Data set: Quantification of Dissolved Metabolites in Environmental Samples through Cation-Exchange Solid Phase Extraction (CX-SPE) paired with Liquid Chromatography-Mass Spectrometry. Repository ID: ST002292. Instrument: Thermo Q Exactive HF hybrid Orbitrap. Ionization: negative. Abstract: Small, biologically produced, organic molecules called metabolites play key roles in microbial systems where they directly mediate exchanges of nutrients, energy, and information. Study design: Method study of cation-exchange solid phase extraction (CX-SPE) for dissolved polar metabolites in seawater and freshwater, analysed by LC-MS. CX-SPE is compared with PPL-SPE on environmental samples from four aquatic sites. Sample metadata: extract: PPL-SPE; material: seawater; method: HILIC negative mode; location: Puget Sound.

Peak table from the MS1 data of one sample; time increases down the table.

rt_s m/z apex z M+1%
594 355.141 4.3e4 - -
595 211.061 6.6e4 - -
595 164.035 4.3e4 - -
595 139.975 3.7e4 - -
595 171.102 3.7e4 - -
595 149.054 3.6e4 - -
596 125.899 5.7e4 - -
596 94.997 5.6e4 - -
596 61.010 4.3e4 - -
597 128.034 5.1e4 - -
598 179.057 9.6e4 - -
598 155.045 4.4e4 - -
598 148.112 3.9e4 - -
598 231.100 3.8e4 - -
600 86.036 6.4e4 - -
600 281.067 3.8e4 - -
601 138.019 1.0e5 - -
601 196.064 7.3e4 - -
601 241.084 6.3e4 - -
601 118.050 4.6e4 - -
601 111.081 4.3e4 - -
601 252.101 4.2e4 - -
601 233.104 3.8e4 - -
602 122.035 2.4e5 - -
602 142.040 8.0e4 - -
602 223.073 7.2e4 - -
602 135.030 7.0e4 - -
602 241.036 5.6e4 - -
602 227.105 4.1e4 - -
602 221.067 4.0e4 - -
602 201.089 4.0e4 - -
603 176.046 5.1e4 - -
603 227.462 4.1e4 - -
604 210.004 1.6e5 - -
604 166.014 7.8e4 - -
604 339.905 6.5e4 - -
604 127.025 6.1e4 - -
605 61.027 6.4e4 - -
605 127.039 6.3e4 - -
605 171.030 5.2e4 - -
